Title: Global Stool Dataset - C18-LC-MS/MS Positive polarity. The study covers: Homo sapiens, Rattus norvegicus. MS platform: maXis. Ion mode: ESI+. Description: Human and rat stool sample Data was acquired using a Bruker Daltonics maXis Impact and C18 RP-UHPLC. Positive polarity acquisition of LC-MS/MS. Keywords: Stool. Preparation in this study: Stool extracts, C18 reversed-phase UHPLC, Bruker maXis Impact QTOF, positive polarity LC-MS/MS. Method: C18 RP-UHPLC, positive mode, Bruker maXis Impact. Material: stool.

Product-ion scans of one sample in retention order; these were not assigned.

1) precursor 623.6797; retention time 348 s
strong (>30%): 102.0621 124.0739 133.0791 177.1026 621.9960
medium (5-30%): 134.0820 144.0686 146.0854 155.0906 168.0977 221.1268 539.9760
weak (<5%): 111.0669 117.0845 131.0618 166.0820 175.0862 178.1052

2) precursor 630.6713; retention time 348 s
strong (>30%): 102.0619 124.0734 133.0789 144.0691 177.1028
medium (5-30%): 113.0541 131.0631 134.0809 146.0852 155.0902 166.0804 168.0971 188.0927 190.1102 221.1261 265.1520 628.6519 628.9832

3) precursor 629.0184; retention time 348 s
strong (>30%): 102.0618 133.0789 144.0694 177.1024
medium (5-30%): 111.0662 124.0738 131.0626 146.0862 155.0902 166.0804 168.0983 175.0859 188.0936 221.1260 265.1521 349.1628 437.2156 569.2820

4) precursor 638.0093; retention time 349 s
strong (>30%): 102.0621 124.0741 133.0790 177.1027
medium (5-30%): 111.0677 117.0844 131.0624 134.0818 144.0691 146.0856 155.0909 166.0811 168.0979 175.0861 221.1266
weak (<5%): 113.0535 178.1055 199.1148

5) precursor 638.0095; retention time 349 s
strong (>30%): 102.0605 124.0719 133.0769 177.1000
medium (5-30%): 117.0831 144.0674 146.0834 155.0878 166.0792 175.0831 221.1225
weak (<5%): 111.0647 113.0516 115.0674 131.0604 134.0800 168.0941 178.1024

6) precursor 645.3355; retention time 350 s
strong (>30%): 102.0604 133.0767 177.0994
medium (5-30%): 124.0715 134.0809 144.0668 146.0830 155.0877 166.0774 168.0949 175.0842 178.1021 188.0895 221.1231 437.2066 481.2307 643.3132 643.6429

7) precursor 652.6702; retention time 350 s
strong (>30%): 102.0606 124.0721 133.0769 177.0999
medium (5-30%): 131.0598 134.0797 144.0667 146.0836 155.0879 166.0780 168.0943 199.1118 221.1225
weak (<5%): 111.0647 117.0828 175.0839 178.1031 188.0899

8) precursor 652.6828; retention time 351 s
strong (>30%): 102.0605 124.0717 133.0766 177.0995
medium (5-30%): 117.0828 131.0607 134.0797 146.0832 155.0877 166.0771 175.0838 221.1225
weak (<5%): 111.0649 113.0523 144.0659 168.0944 178.1024 188.0881

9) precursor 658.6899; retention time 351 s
strong (>30%): 102.0605 133.0765 144.0660 177.0993
medium (5-30%): 117.0828 124.0723 134.0801 146.0831 155.0876 166.0785 168.0946 178.1019 188.0901 199.1107 210.1005 221.1219 393.1802 437.2028

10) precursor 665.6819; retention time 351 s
strong (>30%): 102.0602 124.0721 133.0766 177.0999
medium (5-30%): 131.0594 134.0792 144.0664 146.0833 155.0880 166.0777 168.0944 175.0826 178.1034 188.0891 199.1098 221.1221
weak (<5%): 117.0836 210.1002

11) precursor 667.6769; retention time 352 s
strong (>30%): 102.0605 124.0714 133.0767 177.0997
medium (5-30%): 131.0598 134.0788 144.0663 146.0832 155.0876 166.0780 168.0941 175.0837 221.1221
weak (<5%): 111.0640 117.0818 178.1024 188.0901 199.1097

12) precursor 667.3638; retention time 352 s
strong (>30%): 102.0614 124.0728 133.0781 177.1013
medium (5-30%): 134.0809 144.0677 146.0839 155.0892 166.0798 175.0850 221.1239
weak (<5%): 111.0654 117.0837 131.0617 168.0956 178.1033 188.0903 199.1124

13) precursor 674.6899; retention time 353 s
strong (>30%): 133.0775 144.0678 177.1011
medium (5-30%): 102.0615 124.0733 134.0816 146.0842 155.0888 166.0799 168.0955 175.0856 188.0914 199.1119 221.1241 393.1836 481.2318 672.6644 672.9972

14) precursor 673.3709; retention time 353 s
strong (>30%): 124.0722 133.0777 144.0683 177.1012
medium (5-30%): 102.0615 131.0617 134.0802 146.0849 155.0900 166.0792 168.0970 175.0853 178.1046 188.0907 199.1128 221.1238 481.2304
weak (<5%): 569.2763

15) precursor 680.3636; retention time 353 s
strong (>30%): 102.0614 124.0729 133.0779 177.1009
medium (5-30%): 131.0609 134.0806 144.0674 146.0845 155.0893 166.0790 168.0958 175.0851 188.0904 221.1245
weak (<5%): 111.0652 117.0838 178.1042 199.1132

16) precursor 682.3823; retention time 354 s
strong (>30%): 102.0628 124.0749 133.0798 177.1039
medium (5-30%): 134.0835 144.0701 146.0872 155.0919 166.0814 175.0874 221.1280
weak (<5%): 111.0674 113.0544 117.0857 131.0623 168.0991 178.1070 199.1154

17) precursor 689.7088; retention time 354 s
strong (>30%): 133.0796 177.1036
medium (5-30%): 102.0629 124.0753 131.0644 134.0827 144.0695 146.0874 155.0917 166.0818 168.0985 175.0872 188.0933 210.1072 221.1272 265.1519 393.1891 687.6840

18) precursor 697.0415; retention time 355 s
strong (>30%): 102.0627 124.0750 133.0798 177.1039
medium (5-30%): 131.0627 134.0828 144.0693 146.0870 155.0914 166.0823 168.0989 175.0869 188.0936 199.1153 221.1279
weak (<5%): 117.0855 178.1070 210.1053

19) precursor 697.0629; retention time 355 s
strong (>30%): 102.0637 124.0758 133.0810 177.1055
medium (5-30%): 111.0684 117.0866 131.0650 134.0838 144.0711 146.0878 155.0928 166.0830 168.0993 175.0885 178.1066 199.1170 221.1293
weak (<5%): 188.0966

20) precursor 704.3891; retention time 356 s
strong (>30%): 133.0809 144.0709 177.1048
medium (5-30%): 102.0630 124.0758 131.0647 146.0882 155.0924 166.0836 168.0999 175.0894 188.0950 190.1125 199.1173 210.1067 221.1293 393.1921 702.3649

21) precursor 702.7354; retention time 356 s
strong (>30%): 133.0807 144.0705 177.1052
medium (5-30%): 102.0631 117.0865 124.0758 131.0646 134.0837 146.0882 155.0917 166.0824 168.1002 188.0955 199.1171 210.1084 221.1288 232.1184 265.1527

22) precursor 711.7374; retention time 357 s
strong (>30%): 102.0634 124.0758 133.0806 177.1055
medium (5-30%): 117.0861 131.0645 134.0840 144.0713 146.0879 155.0927 166.0833 168.0990 175.0884 178.1080 199.1164 221.1300
weak (<5%): 115.0715 188.0954

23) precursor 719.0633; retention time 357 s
strong (>30%): 102.0642 124.0756 133.0805 144.0710 177.1048
medium (5-30%): 134.0839 146.0878 155.0923 166.0832 168.1001 175.0891 178.1073 188.0955 199.1170 210.1096 221.1290 393.1927 717.0376

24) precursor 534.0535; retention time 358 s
strong (>30%): 102.0634 124.0751 133.0807 177.1050
medium (5-30%): 131.0645 134.0845 146.0878 155.0923 168.0993 221.1305
weak (<5%): 111.0690 113.0550 117.0865 144.0722 166.0836 174.0667 175.0882 178.1069

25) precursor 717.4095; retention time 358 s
strong (>30%): 102.0635 124.0758 133.0806 144.0704 177.1049
medium (5-30%): 117.0871 131.0638 134.0815 146.0878 155.0926 166.0835 168.0992 175.0889 188.0954 199.1175 210.1082 221.1293 349.1659

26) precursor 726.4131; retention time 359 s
strong (>30%): 102.0636 124.0760 133.0810 177.1053
medium (5-30%): 131.0650 134.0837 144.0713 146.0883 155.0926 166.0831 168.0993 175.0891 188.0954 199.1177 221.1297
weak (<5%): 113.0555 117.0871 178.1095

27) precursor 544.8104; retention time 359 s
strong (>30%): 102.0638 124.0758 133.0809 177.1051
medium (5-30%): 111.0683 117.0869 131.0634 134.0833 146.0876 155.0923 168.1007 175.0887 221.1298
weak (<5%): 113.0548 115.0720 144.0717 159.0949 166.0832

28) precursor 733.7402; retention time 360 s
strong (>30%): 102.0638 124.0764 133.0809 144.0715 166.0838 177.1050
medium (5-30%): 134.0840 146.0883 155.0925 168.1003 175.0901 188.0959 190.1132 199.1170 210.1089 221.1303 265.1535 731.7066

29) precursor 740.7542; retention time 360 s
strong (>30%): 102.0639 124.0758 133.0813 177.1061
medium (5-30%): 117.0868 131.0643 134.0840 144.0706 146.0883 155.0935 166.0831 168.1009 175.0895 178.1083 188.0950 199.1181 221.1304
weak (<5%): 111.0695

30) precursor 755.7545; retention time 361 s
strong (>30%): 102.0639 124.0763 133.0811 177.1057
medium (5-30%): 117.0872 131.0646 134.0848 144.0710 146.0884 155.0932 166.0841 168.1009 175.0892 178.1102 188.0951 199.1177 221.1297 265.1547

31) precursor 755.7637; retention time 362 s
strong (>30%): 102.0636 124.0762 133.0811 177.1055
medium (5-30%): 117.0868 144.0718 146.0877 155.0935 166.0835 168.1008 175.0897 178.1087 188.0963 199.1173 221.1289
weak (<5%): 111.0692 134.0847 159.0939

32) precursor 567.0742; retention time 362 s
strong (>30%): 102.0638 124.0761 133.0811 177.1053
medium (5-30%): 111.0686 134.0849 146.0881 155.0930 168.1004 175.0886 221.1302
weak (<5%): 89.0564 115.0707 117.0865 131.0640 144.0702 159.0950 178.1086

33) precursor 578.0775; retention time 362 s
strong (>30%): 102.0641 124.0761 133.0812 177.1056
medium (5-30%): 117.0860 131.0641 134.0841 146.0882 155.0933 221.1302
weak (<5%): 111.0688 113.0558 144.0713 159.0952 168.1001 175.0882 178.1086 199.1183

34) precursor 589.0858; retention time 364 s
strong (>30%): 102.0643 124.0764 133.0814 177.1060
medium (5-30%): 131.0643 134.0842 146.0886 155.0936 221.1296 348.1935 464.2010 465.2076 466.2137
weak (<5%): 111.0681 168.1011 175.0895 406.1965 421.2204

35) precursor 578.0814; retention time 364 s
strong (>30%): 102.0642 124.0761 133.0812 177.1056
medium (5-30%): 111.0686 117.0865 134.0844 146.0880 155.0935 168.1013 221.1295
weak (<5%): 113.0548 115.0714 131.0633 144.0712 166.0819 175.0895 178.1095

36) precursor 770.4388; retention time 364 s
strong (>30%): 102.0640 133.0808 177.1058
medium (5-30%): 113.0550 117.0874 124.0763 131.0649 134.0841 144.0708 146.0877 155.0934 166.0840 168.0999 175.0901 199.1175 221.1304 265.1543
weak (<5%): 178.1077

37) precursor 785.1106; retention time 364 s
strong (>30%): 102.0639 124.0761 133.0812 177.1055
medium (5-30%): 117.0863 131.0644 134.0847 144.0712 146.0886 155.0930 159.0950 166.0843 168.1005 175.0895 178.1086 188.0956 199.1176 221.1295

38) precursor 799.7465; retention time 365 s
strong (>30%): 102.0588 124.0699 133.0743 177.0968
medium (5-30%): 117.0812 131.0576 134.0771 144.0639 146.0804 155.0846 166.0751 168.0918 175.0801 188.0864 199.1076 221.1181
weak (<5%): 178.0993 265.1408

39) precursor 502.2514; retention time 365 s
strong (>30%): 171.1028 466.2361 467.2380 484.2442 502.2546
medium (5-30%): 131.0742 172.1050 233.0975 262.1364 468.2404 485.2466
weak (<5%): 129.0588 143.0730 189.1105 250.1373 263.1386 486.2492

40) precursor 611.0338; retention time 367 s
strong (>30%): 102.0527 124.0629 133.0668 177.0863
medium (5-30%): 134.0701 146.0726 155.0766 175.0707 221.1058
weak (<5%): 111.0565 113.0435 117.0741 131.0504 159.0786 168.0816 178.0899 199.0959 265.1266

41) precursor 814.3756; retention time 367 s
strong (>30%): 102.0527 124.0623 133.0666 177.0865
medium (5-30%): 117.0742 131.0510 134.0693 146.0725 155.0763 168.0823 175.0705 178.0899 199.0959 221.1058
weak (<5%): 113.0442 144.0555 159.0779 219.0900

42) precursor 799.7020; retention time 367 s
strong (>30%): 102.0528 124.0626 133.0664 177.0859
medium (5-30%): 117.0737 131.0510 134.0679 146.0724 155.0764 168.0831 175.0711 178.0912 199.0967 221.1060
weak (<5%): 113.0423 115.0598 166.0643 265.1257

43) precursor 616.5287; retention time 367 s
strong (>30%): 102.0528 124.0620 133.0668 177.0867
medium (5-30%): 131.0498 134.0688 144.0568 146.0731 155.0759 159.0780 166.0671 168.0831 175.0684 199.0942 221.1069 437.1751
weak (<5%): 481.1920 569.2360

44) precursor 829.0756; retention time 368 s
strong (>30%): 102.0561 124.0666 133.0710 177.0921
medium (5-30%): 113.0471 117.0777 131.0550 134.0743 146.0769 155.0812 168.0864 175.0762 199.1012 221.1125
weak (<5%): 111.0599 178.0944 190.0988 265.1352

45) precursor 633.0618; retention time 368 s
strong (>30%): 102.0563 124.0666 133.0711 177.0923
medium (5-30%): 134.0741 146.0771 155.0813 168.0878 221.1135
weak (<5%): 111.0596 113.0470 115.0622 117.0775 131.0547 144.0607 175.0751 178.0950 199.1019

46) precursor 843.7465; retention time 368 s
strong (>30%): 102.0562 124.0665 133.0712 177.0918
medium (5-30%): 117.0776 131.0556 134.0738 144.0598 146.0768 155.0814 168.0869 175.0758 199.1025 221.1133
weak (<5%): 159.0835 166.0709 178.0949 265.1341

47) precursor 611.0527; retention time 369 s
strong (>30%): 102.0555 124.0660 133.0709 146.0775 177.0919
medium (5-30%): 111.0597 131.0562 134.0737 155.0813 168.0866 178.0941 221.1148
weak (<5%): 115.0621 117.0766 142.0736 159.0827 175.0763 180.0806

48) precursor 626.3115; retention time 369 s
strong (>30%): 102.0560 124.0664 133.0708 177.0921
medium (5-30%): 115.0611 117.0786 134.0736 144.0605 146.0771 155.0804 166.0717 168.0864 175.0755 178.0963 190.0983 221.1124 481.2106 569.2455

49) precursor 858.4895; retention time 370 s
strong (>30%): 102.0641 124.0762 133.0814 177.1060
medium (5-30%): 113.0558 117.0866 131.0651 134.0843 146.0885 155.0933 168.1001 175.0891 199.1176 221.1304 265.1539
weak (<5%): 159.0950 178.1082 190.1120

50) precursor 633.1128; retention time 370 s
strong (>30%): 102.0642 124.0761 133.0812 177.1057
medium (5-30%): 111.0681 113.0559 117.0870 134.0837 146.0884 155.0935 168.1006 175.0892 178.1088 221.1307
weak (<5%): 115.0704 131.0644 159.0949 265.1541

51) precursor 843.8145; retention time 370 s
strong (>30%): 124.0761 133.0811 177.1055
medium (5-30%): 102.0640 113.0550 131.0645 146.0884 155.0932 168.1008 175.0894 178.1092 199.1170 221.1295
weak (<5%): 111.0683 117.0865 134.0848 159.0961 309.1790

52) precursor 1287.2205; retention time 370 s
strong (>30%): 133.0811 177.1055
medium (5-30%): 102.0635 113.0546 117.0860 124.0762 131.0655 134.0847 146.0881 155.0936 175.0899 199.1183 219.1135 221.1306 265.1551 309.1783 353.2054 1287.2039

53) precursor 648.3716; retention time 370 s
strong (>30%): 102.0638 124.0757 133.0810 146.0883 177.1061
medium (5-30%): 117.0874 131.0647 134.0835 144.0714 155.0930 166.0826 168.0994 175.0892 178.1084 188.0962 221.1300
weak (<5%): 113.0560 190.1128

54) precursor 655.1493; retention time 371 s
strong (>30%): 102.0681 124.0809 133.0865 177.1127
medium (5-30%): 117.0914 131.0701 134.0891 146.0942 155.0992 168.1064 175.0964 221.1386
weak (<5%): 111.0731 113.0594 115.0749 159.1015 178.1152 199.1248

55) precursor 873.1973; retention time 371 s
strong (>30%): 124.0806 133.0860 177.1124
medium (5-30%): 102.0678 117.0912 131.0702 134.0893 146.0939 155.0989 168.1066 175.0960 178.1150 199.1250 221.1387
weak (<5%): 113.0592 159.1017 190.1196 265.1635

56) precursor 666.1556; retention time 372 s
strong (>30%): 102.0679 124.0809 133.0864 177.1125
medium (5-30%): 117.0907 131.0702 134.0891 146.0938 155.0992 168.1065 175.0962 221.1390
weak (<5%): 111.0727 113.0598 115.0749 159.1010 178.1157 199.1250

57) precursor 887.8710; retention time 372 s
strong (>30%): 102.0678 124.0807 133.0863 177.1123
medium (5-30%): 117.0912 131.0696 134.0894 146.0938 155.0993 168.1064 175.0957 178.1157 190.1195 199.1251 221.1388 265.1644
weak (<5%): 113.0599 219.1229

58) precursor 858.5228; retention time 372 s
strong (>30%): 124.0805 133.0859 177.1126
medium (5-30%): 102.0675 113.0586 117.0905 131.0692 134.0905 146.0938 155.0988 168.1075 175.0971 199.1257 221.1382 265.1641
weak (<5%): 161.1164 190.1217 219.1208

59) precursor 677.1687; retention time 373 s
strong (>30%): 102.0689 124.0822 133.0878 177.1141
medium (5-30%): 117.0923 131.0708 134.0905 146.0952 155.1007 168.1080 175.0970 199.1269 221.1402
weak (<5%): 111.0741 113.0605 115.0763 159.1021 178.1171

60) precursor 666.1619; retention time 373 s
strong (>30%): 102.0686 124.0817 133.0873 177.1139
medium (5-30%): 117.0919 134.0905 146.0948 155.1005 168.1083 175.0978 221.1404
weak (<5%): 111.0743 113.0610 115.0762 131.0713 159.1032 178.1171 199.1269
